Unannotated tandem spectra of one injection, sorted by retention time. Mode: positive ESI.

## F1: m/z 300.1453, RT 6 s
MINOR (below 20%): 119.091 / 171.125 / 184.032 / 218.254 / 227.266 / 235.223 / 238.128 / 241.094 / 256.086 / 258.955 / 273.097 | MAJOR (above 20% of base peak): 200.149 / 282.154 / 283.194

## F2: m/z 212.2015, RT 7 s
MINOR (below 20%): 152.132 | MAJOR (above 20% of base peak): 153.132 / 194.207

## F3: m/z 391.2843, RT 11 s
MINOR (below 20%): 223.016 / 261.277 / 265.195 / 294.233 / 308.009 / 330.230 / 332.171 / 335.021 / 356.248 / 372.358 / 375.915 / 384.172 | MAJOR (above 20% of base peak): 149.021 / 150.041 / 167.052 / 262.278 / 280.326 / 306.893 / 309.991 / 310.975 / 328.856 / 334.266 / 348.173 / 374.108 / 375.276

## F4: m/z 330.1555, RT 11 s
MINOR (below 20%): 114.046 / 128.953 / 145.104 / 184.892 / 186.058 / 186.912 / 261.095 | MAJOR (above 20% of base peak): 330.155

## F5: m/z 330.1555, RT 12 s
MINOR (below 20%): 129.128 / 134.939 / 165.012 / 183.172 / 186.113 / 212.170 / 229.275 / 234.255 / 247.000 / 251.185 / 270.148 / 271.231 / 273.055 / 277.338 / 285.265 / 286.105 / 286.859 / 287.998 / 290.998 / 303.205 | MAJOR (above 20% of base peak): 230.276 / 245.057 / 253.059 / 288.965 / 294.349 / 311.254 / 312.379 / 313.267

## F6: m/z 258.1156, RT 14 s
MAJOR (above 20% of base peak): 156.056 / 158.920 / 168.093 / 172.942 / 174.137 / 200.176 / 214.106 / 216.942 / 223.102 / 242.148

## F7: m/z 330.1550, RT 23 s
MINOR (below 20%): 101.088 / 128.953 / 145.104 / 165.114 / 184.893 / 186.058 / 186.912 / 220.164 / 224.169 / 244.872 / 277.218 / 321.742 | MAJOR (above 20% of base peak): 330.155

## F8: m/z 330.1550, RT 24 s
MINOR (below 20%): 80.977 / 87.058 / 145.108 / 146.167 / 166.163 / 168.046 / 182.187 / 189.216 / 204.991 / 207.227 / 208.201 / 213.187 / 228.280 / 231.206 / 245.841 / 248.019 / 251.998 / 256.159 / 268.098 / 270.007 / 283.861 / 290.227 / 311.202 | MAJOR (above 20% of base peak): 186.166 / 202.225 / 230.225 / 233.156 / 244.956 / 272.077 / 272.906 / 294.249 / 295.244 / 312.274 / 313.107

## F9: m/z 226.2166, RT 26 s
MINOR (below 20%): 154.131 / 155.126 / 181.023 / 183.936 | MAJOR (above 20% of base peak): 136.050 / 140.156 / 167.150 / 208.249

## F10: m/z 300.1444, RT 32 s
MINOR (below 20%): 107.976 / 204.999 / 219.130 / 230.110 / 242.278 / 244.841 / 258.255 / 264.262 | MAJOR (above 20% of base peak): 240.158 / 254.227 / 282.185 / 283.171

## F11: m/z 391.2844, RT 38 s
MINOR (below 20%): 114.122 / 238.223 / 247.108 / 262.198 / 283.043 / 292.281 / 293.766 / 295.089 / 307.074 / 310.038 / 330.093 / 348.190 / 349.058 / 351.282 / 360.653 / 363.348 / 375.226 | MAJOR (above 20% of base peak): 148.994 / 150.105 / 167.189 / 279.189 / 280.241 / 310.997 / 329.050 / 332.325 / 333.212 / 334.154 / 374.338

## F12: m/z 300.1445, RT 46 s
MINOR (below 20%): 215.901 / 226.196 / 262.923 / 264.172 / 283.962 | MAJOR (above 20% of base peak): 237.855 / 238.998 / 240.160 / 241.026 / 241.959 / 257.761 / 283.202

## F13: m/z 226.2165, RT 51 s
MINOR (below 20%): 122.069 / 129.021 / 141.137 / 142.167 / 145.111 / 149.992 / 164.107 / 168.079 / 182.149 | MAJOR (above 20% of base peak): 86.111 / 126.041 / 155.170 / 167.164 / 180.223 / 208.197 / 209.177

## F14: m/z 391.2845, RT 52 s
MINOR (below 20%): 136.035 / 156.022 / 167.065 / 212.016 / 233.056 / 257.177 / 269.884 / 274.052 / 291.196 / 309.932 / 317.176 / 324.368 / 328.944 / 329.941 / 332.062 / 333.942 / 335.122 / 350.021 / 351.243 / 357.283 / 363.424 / 367.022 / 369.297 / 377.991 / 387.114 | MAJOR (above 20% of base peak): 148.985 / 150.016 / 168.108 / 262.183 / 279.183 / 280.232 / 306.939 / 311.034 / 333.123 / 374.377 / 375.221

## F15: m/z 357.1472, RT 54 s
MINOR (below 20%): 115.112 / 166.065 / 195.246 / 197.151 / 225.088 / 238.301 / 245.249 / 262.917 / 275.998 / 283.160 / 294.257 / 296.892 / 300.217 / 316.101 / 320.848 / 340.000 | MAJOR (above 20% of base peak): 271.976 / 274.967 / 299.029 / 312.954 / 315.216 / 323.287 / 339.216 / 357.145

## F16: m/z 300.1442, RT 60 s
MINOR (below 20%): 124.855 / 128.911 / 164.878 / 177.201 / 184.175 / 204.907 / 218.177 / 229.155 / 241.010 / 242.039 / 258.941 / 279.209 / 283.912 | MAJOR (above 20% of base peak): 240.148 / 282.197 / 283.093

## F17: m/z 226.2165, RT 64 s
MINOR (below 20%): 69.018 / 126.037 / 139.889 / 150.123 / 191.229 | MAJOR (above 20% of base peak): 122.002 / 139.119 / 184.232 / 208.200 / 209.217

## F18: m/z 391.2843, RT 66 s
MINOR (below 20%): 143.050 / 167.035 / 168.004 / 172.997 / 261.125 / 262.289 / 290.900 / 295.943 / 309.127 / 309.938 / 331.150 / 335.216 / 338.294 / 345.936 / 351.202 / 352.061 / 355.725 / 369.218 / 383.250 | MAJOR (above 20% of base peak): 113.037 / 149.109 / 150.021 / 222.042 / 279.155 / 280.171 / 307.108 / 310.945 / 329.036 / 332.124 / 333.188 / 334.121 / 350.303 / 374.030 / 375.250

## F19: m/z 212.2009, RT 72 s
MINOR (below 20%): 100.110 / 135.100 / 138.113 / 140.083 / 166.101 / 167.062 / 177.188 | MAJOR (above 20% of base peak): 141.166 / 152.176 / 153.190 / 154.203 / 194.224

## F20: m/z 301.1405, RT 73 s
MINOR (below 20%): 128.953 / 144.928 / 149.023 / 160.013 / 180.893 / 240.233 / 240.917 | MAJOR (above 20% of base peak): 301.144

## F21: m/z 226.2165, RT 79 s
MINOR (below 20%): 86.987 / 97.101 / 126.141 / 138.096 / 150.161 / 155.886 / 164.178 / 168.942 / 178.195 / 184.135 / 192.183 / 198.188 / 210.043 | MAJOR (above 20% of base peak): 154.143 / 155.025 / 167.205 / 208.178 / 209.136

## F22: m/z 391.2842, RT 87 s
MINOR (below 20%): 87.102 / 178.079 / 231.110 / 237.053 / 247.056 / 252.139 / 261.222 / 267.185 / 276.030 / 277.085 / 304.104 / 308.102 / 310.237 / 330.266 / 332.042 / 332.780 / 364.392 / 365.219 | MAJOR (above 20% of base peak): 128.945 / 149.136 / 150.146 / 168.029 / 280.237 / 307.046 / 311.189 / 328.975 / 348.230 / 351.162 / 356.269 / 374.203 / 375.136

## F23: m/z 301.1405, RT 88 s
MINOR (below 20%): 128.953 / 204.942 / 217.766 / 240.232 / 282.972 | MAJOR (above 20% of base peak): 301.144

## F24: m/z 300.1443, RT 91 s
MINOR (below 20%): 157.097 / 205.072 / 216.194 / 218.082 / 222.912 / 227.136 / 230.207 / 240.257 / 244.931 / 254.214 / 258.886 / 264.248 / 282.157 / 284.254 | MAJOR (above 20% of base peak): 184.188 / 226.270 / 258.006 / 283.305

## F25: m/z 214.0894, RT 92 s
MINOR (below 20%): 116.063 / 169.995 / 172.945 / 182.124 / 183.031 | MAJOR (above 20% of base peak): 155.138 / 158.058 / 196.146

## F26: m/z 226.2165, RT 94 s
MINOR (below 20%): 83.103 / 129.096 / 138.047 / 141.020 / 168.215 / 183.179 / 186.015 | MAJOR (above 20% of base peak): 155.168 / 167.170 / 208.225 / 209.254

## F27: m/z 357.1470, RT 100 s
MINOR (below 20%): 129.142 / 138.085 / 143.103 / 163.104 / 192.113 / 201.221 / 211.252 / 220.995 / 271.033 / 295.265 / 296.118 / 301.146 / 331.947 / 337.171 | MAJOR (above 20% of base peak): 149.071 / 202.005 / 275.036 / 283.152 / 285.160 / 297.196 / 298.199 / 299.149 / 312.905 / 339.130 / 340.218 / 348.695

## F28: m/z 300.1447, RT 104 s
MINOR (below 20%): 111.956 / 176.145 / 188.173 / 241.082 / 242.269 / 242.992 / 256.188 / 272.277 / 285.194 | MAJOR (above 20% of base peak): 282.145 / 283.229

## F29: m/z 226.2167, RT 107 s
MINOR (below 20%): 113.143 / 128.123 / 129.118 / 168.170 / 180.171 / 182.894 / 194.102 / 198.055 | MAJOR (above 20% of base peak): 166.181 / 167.118 / 184.235

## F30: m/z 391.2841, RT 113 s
MINOR (below 20%): 97.989 / 168.072 / 186.230 / 194.090 / 252.215 / 262.184 / 281.010 / 290.980 / 317.095 / 319.182 / 320.317 / 329.039 / 334.986 / 336.267 / 338.318 / 348.977 / 351.848 / 356.350 / 357.293 / 365.332 / 376.230 | MAJOR (above 20% of base peak): 113.124 / 149.117 / 150.199 / 167.102 / 279.246 / 280.195 / 306.960 / 308.194 / 311.048 / 332.043 / 333.010 / 334.179 / 351.223 / 374.325 / 375.251

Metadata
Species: Homo sapiens
Mass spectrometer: LTQ Orbitrap Velos
Study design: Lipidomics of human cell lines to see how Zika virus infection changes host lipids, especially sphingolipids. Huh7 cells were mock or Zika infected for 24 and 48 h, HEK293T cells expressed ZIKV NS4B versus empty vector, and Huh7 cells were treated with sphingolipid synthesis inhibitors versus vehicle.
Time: 48 h post infection
Treatment: mock infection
Strain: Huh7 cell line
Method: positive ion mode lipidomics, LC-MS/MS
Material: cultured cells (lipid extract)
Project: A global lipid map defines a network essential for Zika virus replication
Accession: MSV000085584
